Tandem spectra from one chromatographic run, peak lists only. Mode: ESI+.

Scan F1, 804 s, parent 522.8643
{"MZ": [268.1212,269.2640,270.1703,271.2173,298.1970,299.2687,382.1780,503.2958], "y": [0.063,0.027,0.583,0.163,1.000,0.095,0.022,0.038]}

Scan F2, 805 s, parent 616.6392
{"MZ": [206.0530,271.8971,281.0214,300.0916,306.0530,309.1995,310.9608,313.1464,320.0533,327.9601,330.9596,337.2720,358.1782,360.2047,361.0236,418.9368,421.1761,431.1780,449.0465,462.3346,473.2096,475.0074,485.2815,501.1901,511.3344,533.0535,535.1243,541.2735,555.3541,556.1418,556.5187,564.4282,597.3369,598.1781,598.4115,599.0630], "y": [0.124,0.191,0.094,0.512,0.109,0.877,0.100,0.097,0.268,0.124,0.094,0.121,0.181,0.679,0.139,0.096,0.133,0.139,0.200,0.117,0.210,0.097,0.102,0.115,0.134,0.295,0.113,0.235,1.000,0.251,0.523,0.214,0.651,0.140,0.186,0.104]}

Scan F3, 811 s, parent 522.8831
{"MZ": [242.9886,251.0234,255.8656,261.0209,270.2050,271.1781,280.0208,283.0880,296.1158,297.1469,298.1694,299.2498,369.1470,439.2716,477.2407,486.3031,503.1152,503.5582,504.0215,506.9496], "y": [0.161,0.111,0.133,0.029,0.602,0.372,0.029,0.054,0.097,0.119,1.000,0.252,0.089,0.044,0.080,0.125,0.163,0.045,0.037,0.066]}

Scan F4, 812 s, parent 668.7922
{"MZ": [190.9905,259.0842,283.1512,284.0102,286.7769,311.1574,312.1496,313.1361,318.0845,355.3031,367.0531,370.1266,372.9908,387.0843,429.2723,471.1575,502.9903,531.1793,551.2131,555.2318,557.1034,570.1465,580.2346,581.6785,585.2351,586.2029,588.4236,594.3342,597.1326,601.2721,623.3877,631.3583,631.9283,632.2369,634.4178,652.4279], "y": [0.032,0.064,0.662,0.104,0.035,1.000,0.358,0.087,0.051,0.033,0.031,0.030,0.060,0.041,0.039,0.090,0.037,0.034,0.031,0.042,0.037,0.033,0.040,0.119,0.044,0.031,0.046,0.033,0.029,0.071,0.030,0.039,0.072,0.056,0.033,0.034]}

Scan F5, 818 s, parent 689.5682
{"MZ": [248.9907,335.0109,336.0269,351.0217,358.9907,377.0455,378.0219,391.0287,398.9598,402.8964,433.0530,435.0587,498.9908,501.1361,507.0658,516.1781,521.1466,549.2721,577.2083,601.2139,607.3203,608.3884,609.2462,609.4698,610.3969,616.2958,629.1155,631.4609,633.3971,644.1785,651.2802,658.3651,659.3342,671.5532,673.4195,681.8976], "y": [0.086,1.000,0.299,0.108,0.090,0.110,0.097,0.612,0.057,0.048,0.052,0.177,0.059,0.096,0.111,0.068,0.055,0.079,0.140,0.055,0.084,0.078,0.123,0.067,0.049,0.132,0.063,0.069,0.073,0.116,0.047,0.051,0.156,0.127,0.088,0.062]}

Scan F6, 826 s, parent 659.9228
{"MZ": [250.9280,260.8971,290.9278,336.0667,348.8970,367.0219,378.2094,383.0529,404.9463,415.1200,446.0304,447.2724,481.0537,489.1493,513.1451,519.1853,520.3176,530.0842,530.3383,540.0217,559.3655,576.0527,576.8362,577.2898,578.1414,579.0574,579.2358,583.3342,586.2725,587.3058,599.3030,611.2722,612.3099,615.4075,620.3968,629.4597], "y": [0.242,0.128,0.143,0.253,0.312,0.145,0.203,0.128,0.164,0.159,0.203,0.121,0.216,0.719,0.237,0.184,0.155,0.130,0.212,0.177,0.138,0.147,0.228,1.000,0.288,0.157,0.165,0.228,0.160,0.300,0.137,0.150,0.277,0.202,0.127,0.145]}

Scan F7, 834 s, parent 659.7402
{"MZ": [268.0531,313.1782,320.0860,330.9595,346.9496,377.0216,418.9281,443.1477,447.1781,487.2399,489.2028,499.0843,507.1049,514.1322,525.3033,527.1637,547.0223,559.3656,571.3057,575.2725,577.1173,577.3466,578.7109,585.0974,587.1665,599.1500,600.2806,601.3330,602.4789,615.2463,616.3659,620.4319,621.3972,622.7719,626.5226,628.6775], "y": [0.110,0.086,0.096,0.149,0.132,0.104,0.084,0.067,0.093,0.211,0.082,0.107,0.276,0.086,0.083,0.095,0.106,0.108,0.061,0.071,0.194,0.091,0.074,0.093,0.058,0.130,0.061,1.000,0.376,0.083,0.079,0.151,0.080,0.069,0.061,0.091]}

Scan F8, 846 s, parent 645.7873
{"MZ": [206.9897,215.0526,249.0826,293.2092,308.7402,338.1142,340.8344,344.1465,345.3027,359.0222,363.1157,377.0529,388.9908,390.3656,419.0842,471.1314,475.1502,480.0832,489.3331,504.3639,515.0913,517.1776,528.3344,533.1774,538.0869,541.2415,544.1156,545.2587,548.3955,563.0208,565.2036,574.1459,581.4323,589.2721,590.3658,611.3031], "y": [0.204,0.185,0.141,0.166,0.134,0.196,0.238,0.271,0.171,0.235,0.307,0.226,0.277,0.230,0.304,0.288,0.110,0.111,0.154,0.136,0.856,0.307,0.687,0.167,0.295,0.210,0.759,0.679,0.140,0.168,1.000,0.123,0.565,0.324,0.435,0.240]}

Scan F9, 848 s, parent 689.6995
{"MZ": [232.9906,249.8664,276.8968,354.1472,431.0842,434.9283,447.2032,463.1780,483.1330,493.0229,513.0539,515.2723,516.3031,517.1772,529.0847,531.0532,549.2192,562.1476,563.2082,601.3348,605.3044,606.1990,607.2741,608.2402,609.2521,614.3654,615.3112,616.4904,629.1845,633.1578,634.5551,644.0848,651.2550,652.2472,653.3524,654.1581], "y": [0.151,0.130,0.335,0.220,0.245,0.146,0.129,0.231,0.253,0.317,0.150,0.133,0.130,0.152,0.145,0.123,0.201,0.161,0.289,0.129,0.167,0.190,1.000,0.395,0.883,0.180,0.552,0.139,0.194,0.339,0.308,0.436,0.405,0.222,0.592,0.248]}

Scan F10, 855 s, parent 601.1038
{"MZ": [176.9279,179.0512,269.0532,289.0323,289.9907,290.2810,299.0482,306.8338,338.8030,344.8313,345.9419,349.2402,387.8945,415.1155,431.0909,442.4281,447.2376,457.1214,459.0533,462.0829,475.9905,485.3042,493.3335,495.0220,499.1734,501.2715,504.1463,518.8659,521.1141,525.4922,535.0212,553.3477,557.1460,569.2095,582.1899,599.2250], "y": [0.307,0.139,0.127,1.000,0.274,0.198,0.040,0.074,0.202,0.575,0.286,0.169,0.062,0.117,0.096,0.162,0.025,0.524,0.153,0.084,0.094,0.302,0.120,0.198,0.026,0.099,0.099,0.112,0.053,0.193,0.055,0.112,0.074,0.143,0.107,0.414]}

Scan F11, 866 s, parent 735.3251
{"MZ": [238.9626,276.8885,371.0983,385.1004,386.0743,497.1228,497.9327,501.1883,502.1893,502.9056,503.1527,517.3548,518.2279,519.1415,519.4524,520.1608,533.1476,534.0780,535.2316,616.3035,623.1784,635.1792,635.4666,636.1928,641.3034,652.5775,653.3222,654.2686,655.3778,656.2859,729.3357,731.4880,731.6470,732.4622,733.5530], "y": [0.031,0.027,0.021,0.225,0.085,0.035,0.032,0.695,0.376,0.053,0.025,0.045,0.035,0.558,0.040,0.337,0.059,0.059,0.031,0.026,0.034,0.032,0.026,0.036,0.039,0.041,1.000,0.730,0.132,0.036,0.021,0.251,0.063,0.218,0.061]}

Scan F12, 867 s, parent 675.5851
{"MZ": [252.9279,270.9603,328.9299,361.9595,387.2092,388.9730,389.9240,391.0223,417.9594,418.9587,419.3734,419.9625,440.0216,465.2120,477.0536,481.2411,500.1469,501.9279,504.2404,510.9301,512.4282,541.2300,542.2306,543.2434,555.6781,557.1473,592.1578,593.1392,593.2817,594.2720,630.2500,645.3914,646.3345,657.1909,657.4419,658.3827], "y": [0.070,0.073,0.087,0.091,0.135,1.000,0.175,0.191,0.112,0.336,0.075,0.064,0.113,0.118,0.075,0.106,0.076,0.153,0.082,0.180,0.105,0.743,0.181,0.190,0.203,0.127,0.190,0.489,0.107,0.236,0.122,0.151,0.088,0.207,0.319,0.102]}

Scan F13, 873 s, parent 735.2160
{"MZ": [280.1775,384.4591,397.0539,408.1161,424.0844,432.9612,443.0905,469.0707,478.0846,490.0548,502.0289,515.1780,517.9596,519.0846,519.3087,519.9297,522.2405,524.1476,553.2720,561.1780,605.3967,615.3655,628.9292,633.3656,642.3035,652.5219,653.2513,654.2583,655.3624,672.2452,673.5262,675.2370,679.3355,697.3976,706.7111,733.5978], "y": [0.271,0.375,0.766,0.589,0.836,0.433,0.773,0.665,0.659,0.317,0.354,0.357,0.845,0.422,0.748,0.374,0.238,0.376,0.396,0.377,0.487,0.486,1.000,0.536,0.286,0.598,0.888,0.361,0.486,0.351,0.297,0.265,0.270,0.569,0.603,0.702]}

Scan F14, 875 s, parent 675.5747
{"MZ": [218.8965,239.0846,243.2128,248.9592,249.9314,311.0228,319.0846,326.1163,331.0214,335.9286,353.8659,386.3655,416.8977,418.0219,446.1160,463.1468,464.8660,465.1373,489.1155,515.2095,516.1780,542.2719,545.1780,548.1930,555.3341,556.3345,563.3346,587.3328,592.3026,593.2882,600.3643,608.1084,616.3978,629.3032,641.1790,673.5211], "y": [0.136,0.135,0.168,0.123,0.522,0.384,0.251,0.416,0.188,0.186,0.390,0.217,0.112,0.218,0.249,0.373,0.312,0.409,0.358,0.117,0.520,0.145,0.143,0.109,0.418,0.203,0.190,0.106,0.396,0.765,0.118,0.301,0.201,0.107,0.141,1.000]}

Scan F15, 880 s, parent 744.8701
{"MZ": [606.6334,607.2510,663.3535,664.3108,665.3218,665.8261,675.3026,676.3821], "y": [0.031,0.115,1.000,0.594,0.091,0.032,0.038,0.046]}

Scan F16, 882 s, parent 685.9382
{"MZ": [236.0223,288.0845,295.1467,300.1466,404.9730,405.1481,406.0220,406.2143,410.1362,428.1447,429.2183,455.1165,474.1364,514.2217,515.0906,515.3011,516.3153,541.1779,557.1468,569.3032,571.2719,584.1025,589.4598,599.1785,602.3964,603.2328,603.4397,604.0962,605.2174,606.1158,612.3342,625.5532,626.2712,627.2723,654.2102,666.5598], "y": [0.108,0.151,0.225,0.260,0.131,0.113,0.113,0.136,0.299,0.739,0.102,0.196,0.178,0.293,0.389,0.125,0.536,0.187,0.295,0.306,0.203,0.154,0.121,0.217,0.207,0.262,0.354,0.408,0.176,0.323,0.210,0.115,0.177,1.000,0.568,0.240]}

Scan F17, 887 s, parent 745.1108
{"MZ": [607.3040,608.1768,661.4637,663.3853,664.3455,665.3162,665.5349], "y": [0.120,0.049,0.032,1.000,0.446,0.140,0.028]}

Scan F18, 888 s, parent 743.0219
{"MZ": [551.2269,607.2795,608.2192,663.3636,663.9677,664.3419,665.3668], "y": [0.022,0.110,0.102,1.000,0.031,0.371,0.057]}

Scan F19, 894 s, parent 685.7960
{"MZ": [283.1157,299.0841,300.1161,327.9595,329.9594,345.0850,405.0841,413.0529,428.1645,429.0892,431.0621,445.0099,457.1473,481.1477,503.1469,503.5239,515.2024,531.2721,555.3342,557.2715,560.3962,598.1786,604.0247,605.0542,611.3660,613.3029,617.2720,619.3663,619.6246,626.2411,628.3969,641.0844,641.5698,642.8975,653.4911,666.5373], "y": [0.168,0.156,0.701,0.306,0.380,0.163,0.216,0.255,0.312,0.607,0.420,0.655,0.280,0.147,0.262,0.553,1.000,0.222,0.178,0.366,0.170,0.143,0.358,0.237,0.330,0.234,0.241,0.221,0.159,0.240,0.139,0.554,0.281,0.271,0.214,0.647]}

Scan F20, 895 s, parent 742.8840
{"MZ": [373.1786,463.1155,602.4766,607.2996,608.1994,655.5598,663.3282,663.7141,664.3513,665.3161,665.6002,725.3658], "y": [0.022,0.024,0.026,0.254,0.150,0.030,1.000,0.064,0.541,0.180,0.035,0.023]}

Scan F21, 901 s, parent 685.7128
{"MZ": [204.8041,216.1782,283.3115,332.0836,350.9904,370.9606,375.1775,403.0522,405.8340,412.2401,428.2036,429.0980,432.0531,469.0237,472.0222,489.1804,513.2715,514.1465,530.0823,530.3978,531.1467,549.2086,556.2722,574.3342,585.2748,596.3971,597.2917,605.1074,605.2982,617.3877,619.4363,639.2420,640.3879,647.2723,648.3963,667.1467], "y": [0.164,0.585,0.333,0.211,0.609,0.176,0.206,0.127,0.213,0.146,0.554,0.272,0.581,0.581,0.253,0.244,0.279,0.315,0.127,0.835,0.211,0.233,0.724,0.933,0.180,0.631,0.667,0.355,0.276,1.000,0.443,0.551,0.541,0.193,0.231,0.435]}

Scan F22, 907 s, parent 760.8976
{"MZ": [218.9908,236.0005,466.0219,478.2508,479.1467,480.2220,481.1501,481.5834,482.2088,482.4640,498.1569,498.4351,499.2190,500.2406,503.3988,547.2714,574.2404,619.4278,620.3971,677.3237,678.3979,678.9904,693.0217,693.4623,713.4904,717.3342,724.4907,745.1782], "y": [0.042,0.075,0.036,0.021,0.037,1.000,0.219,0.021,0.026,0.039,0.463,0.083,0.203,0.049,0.035,0.030,0.045,0.037,0.027,0.146,0.038,0.027,0.059,0.047,0.050,0.048,0.030,0.036]}

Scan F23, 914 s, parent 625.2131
{"MZ": [218.8338,220.9280,222.1468,230.9906,242.9888,266.1135,286.7095,314.9548,350.2045,366.9900,374.9792,389.0529,398.8970,418.8969,425.0848,429.0527,443.0848,486.3344,493.4599,513.0531,519.3038,521.3299,534.6468,537.3999,542.0228,547.2031,549.3340,562.2717,565.0253,578.3860,580.2098,590.4266,596.3339,603.6468,606.3956,623.4734], "y": [0.066,0.074,0.141,0.178,0.047,0.063,0.075,0.029,0.021,0.074,0.275,0.185,0.140,0.299,0.106,0.090,0.266,0.204,0.033,0.230,0.066,0.034,0.212,0.263,0.206,0.217,0.187,0.139,0.160,0.036,0.164,0.050,0.075,0.333,0.060,1.000]}

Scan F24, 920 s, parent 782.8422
{"MZ": [234.1149,340.0522,348.7419,485.0161,502.1208,503.0872,520.1144,521.1589,527.2133,529.1172,551.2090,600.3972,600.6215,611.0538,692.5218,695.4234,696.3670,714.5222,724.3614,737.3344], "y": [0.072,0.109,0.264,0.042,1.000,0.490,0.099,0.152,0.354,0.053,0.157,0.152,0.144,0.278,0.254,0.484,0.201,0.694,0.054,0.414]}

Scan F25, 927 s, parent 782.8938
{"MZ": [246.9238,325.9610,361.0233,399.8652,408.1466,444.9896,447.8758,457.0530,499.1479,502.2223,520.2450,521.0220,573.8029,599.3641,627.3665,643.3967,644.3696,693.3998,695.4280,701.2095,714.4589,746.3923,760.9337], "y": [0.038,0.537,0.387,0.182,0.085,0.053,0.048,0.099,0.057,0.211,0.616,0.101,0.243,0.111,0.280,0.137,0.269,0.329,0.451,0.365,0.279,0.050,1.000]}

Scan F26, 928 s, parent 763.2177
{"MZ": [266.0529,413.1880,414.0566,415.1254,467.1154,480.1784,481.1158,529.0960,530.1415,530.2881,531.1936,546.1780,546.4023,547.1360,548.0297,548.2907,548.9346,549.1506,550.1659,561.1952,601.4603,621.3343,622.4280,643.2559,644.4597,664.2099,681.3523,682.3322,683.2446,683.4999,695.1155,698.1785,720.3030,729.1785,761.0862,761.4235], "y": [0.061,0.082,0.133,0.095,0.067,0.068,0.115,0.291,0.528,0.130,0.119,0.070,0.084,0.338,0.251,0.501,0.081,0.126,0.108,0.106,0.065,0.201,0.063,0.125,0.081,0.056,0.212,1.000,0.194,0.082,0.067,0.098,0.067,0.083,0.106,0.090]}

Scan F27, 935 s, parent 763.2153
{"MZ": [274.9908,276.9597,297.0231,306.0212,407.9906,411.0840,468.2294,481.0741,498.2093,529.2106,529.9919,530.3127,576.9905,591.4907,621.3317,621.5949,622.3867,623.3798,639.3969,640.5842,673.2723,675.4908,679.5214,680.9025,681.1241,682.3365,683.3701,696.1803,715.6780,716.5542,717.2415,719.3945,719.9320,720.4088,725.5894,761.4905], "y": [0.205,0.091,0.078,0.078,0.159,0.059,0.069,0.103,0.048,0.047,0.101,0.047,0.080,0.226,0.873,0.106,0.623,0.074,0.242,0.047,0.203,0.069,0.048,0.139,0.071,0.238,0.082,0.204,0.048,0.057,0.064,1.000,0.076,0.388,0.316,0.213]}

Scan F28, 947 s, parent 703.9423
{"MZ": [257.0161,262.8867,263.8972,284.9878,285.8964,310.8934,315.1467,418.9658,419.9926,420.8606,428.8985,525.1662,526.3353,563.3967,565.1469,569.2579,570.2795,571.1660,572.1470,621.4872,622.2690,645.4344,684.7099,685.3961], "y": [0.057,0.168,0.029,0.026,0.021,0.045,0.066,0.652,0.074,0.034,0.025,0.053,0.037,0.022,0.071,1.000,0.165,0.089,0.022,0.031,0.077,0.047,0.027,0.021]}

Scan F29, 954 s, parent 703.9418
{"MZ": [262.9866,284.9282,338.9905,377.2054,392.8438,418.8958,424.9593,459.0174,503.1155,505.1466,520.0812,530.1759,545.2672,569.1381,570.1470,571.1779,622.0840,622.4765,640.6728,659.3566,660.4160,684.4596,686.2440], "y": [0.038,0.251,0.347,0.038,0.169,1.000,0.366,0.057,0.290,0.396,0.034,0.117,0.575,0.359,0.238,0.306,0.191,0.530,0.054,0.260,0.021,0.256,0.042]}

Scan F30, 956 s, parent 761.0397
{"MZ": [235.9908,303.0217,386.9592,461.1469,481.1470,482.0521,482.4312,498.0533,527.2352,560.3975,561.3110,571.2097,593.6286,608.2452,619.8348,621.3315,621.5130,643.3968,672.4433,677.2717,679.4282,681.3585,681.7662,682.3428,683.3318,719.4208,719.9906,741.5478,759.5388], "y": [0.031,0.022,0.021,0.043,0.064,0.048,0.027,0.023,0.027,0.032,0.101,0.022,0.054,0.028,0.023,0.132,0.024,0.064,0.029,0.021,0.020,1.000,0.035,0.344,0.162,0.048,0.053,0.032,0.087]}

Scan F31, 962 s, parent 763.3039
{"MZ": [236.0075,255.2408,269.1769,297.0844,393.1159,477.0848,480.1632,481.1075,482.0964,484.2090,498.0532,500.2487,500.4982,501.1435,558.2721,600.5055,621.5232,622.3328,623.4279,655.3329,674.4460,681.3680,681.9005,682.2760,683.3356,696.3044,698.4597,717.4903,718.3651,719.3396,719.5329,720.4270,730.3657,739.5229,747.1475,753.3354], "y": [0.150,0.083,0.114,0.184,0.144,0.129,0.790,0.168,1.000,0.105,0.088,0.062,0.053,0.165,0.157,0.116,0.106,0.125,0.073,0.045,0.069,0.071,0.076,0.553,0.124,0.105,0.066,0.049,0.067,0.086,0.118,0.078,0.047,0.058,0.172,0.091]}

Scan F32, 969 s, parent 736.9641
{"MZ": [236.0283,236.9881,456.1715,457.1315,458.1804,474.1777,475.1965,476.1895,480.1586,481.1332,481.3806,498.1305,693.2097], "y": [0.178,0.034,1.000,0.233,0.071,0.574,0.068,0.029,0.587,0.156,0.042,0.151,0.025]}

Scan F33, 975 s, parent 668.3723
{"MZ": [272.9067,531.1837,586.3085,587.3218,588.3226,589.3069], "y": [0.023,0.027,0.364,1.000,0.260,0.026]}

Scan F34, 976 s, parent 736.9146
{"MZ": [236.0210,393.0372,456.1955,457.1303,457.3420,474.2043,475.2023,480.1807,481.2455,482.0608,497.9947,498.2534,499.2010,735.3691], "y": [0.158,0.042,1.000,0.207,0.053,0.640,0.138,0.538,0.157,0.026,0.034,0.146,0.036,0.023]}

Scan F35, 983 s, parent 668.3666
{"MZ": [226.9595,242.9569,258.9904,330.1465,352.1158,366.0822,403.1786,411.2158,411.8968,419.0531,427.2354,448.0545,469.2406,480.3680,497.2723,543.2076,586.2947,587.1625,587.3117,588.2250,588.4358,589.4902,597.1977,598.3959,601.3348,609.4282,622.3029,623.7790,639.4628], "y": [0.183,0.059,0.327,0.119,0.093,0.068,0.143,0.228,0.394,0.197,0.030,0.075,0.153,0.152,0.201,0.054,1.000,0.465,0.313,0.169,0.102,0.213,0.521,0.100,0.122,0.083,0.169,0.208,0.168]}

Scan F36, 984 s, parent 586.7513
{"MZ": [259.9902,324.8969,335.0519,371.1153,465.1152,474.0836,474.2948,503.1626,513.1985,530.1707,531.2551,532.3055,544.4274,569.3940,570.4277], "y": [0.162,0.221,0.076,0.389,0.104,1.000,0.139,0.142,0.023,0.906,0.530,0.248,0.151,0.047,0.250]}

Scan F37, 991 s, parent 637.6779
{"MZ": [283.0803,290.0222,381.1144,382.0417,453.0532,457.0529,465.2404,469.1465,476.1265,494.4592,495.3031,501.1354,537.3359,550.1779,558.3613,565.2721,568.0841,601.3028,606.6835,618.5276], "y": [0.067,0.322,0.145,0.027,0.468,0.438,0.194,0.193,0.252,0.289,0.179,0.031,1.000,0.366,0.062,0.176,0.361,0.386,0.346,0.312]}

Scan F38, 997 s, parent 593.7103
{"MZ": [236.9281,257.1773,327.1853,338.9866,339.8966,363.8968,376.8344,382.9403,424.9601,432.0216,439.0827,453.1781,508.9594,547.2409,549.2055,574.0848,574.4088], "y": [0.263,0.224,0.443,1.000,0.191,0.298,0.189,0.064,0.139,0.175,0.109,0.131,0.316,0.342,0.039,0.326,0.121]}

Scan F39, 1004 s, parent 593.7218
{"MZ": [279.9801,314.8642,339.1055,367.0423,368.3341,373.3968,437.4016,478.2709,527.4543,575.2115], "y": [0.044,0.202,1.000,0.034,0.270,0.409,0.687,0.155,0.104,0.287]}

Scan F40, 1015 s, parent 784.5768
{"MZ": [389.1155,432.2720,501.3654,502.2401,513.2094,521.9874,537.2460,542.1467,568.2703,578.4589,595.2410,599.3751,608.3967,611.4282,612.1792,613.3652,621.2410,625.3970,633.2094,639.1467,660.5840,698.3029,701.2793,702.0549,702.5269,703.2623,703.4954,704.4577,706.8553,722.4291,723.4901,728.5829,737.1782,738.4286,740.4042,765.9893], "y": [0.401,0.371,0.319,0.369,0.754,0.090,0.814,0.130,0.165,0.312,0.478,0.150,0.725,0.234,0.876,0.334,0.237,0.299,0.145,0.547,0.343,0.862,0.114,1.000,0.537,0.611,0.633,0.141,0.222,0.562,0.425,0.142,0.395,0.333,0.335,0.125]}

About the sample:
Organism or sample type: Fungi
Instrument: amaZon X
Preparation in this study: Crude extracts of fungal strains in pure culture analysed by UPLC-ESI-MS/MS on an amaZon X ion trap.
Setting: root endosphere isolate
Material: crude extract of pure fungal culture
Method: UPLC-ESI-MS/MS, amaZon X
Project: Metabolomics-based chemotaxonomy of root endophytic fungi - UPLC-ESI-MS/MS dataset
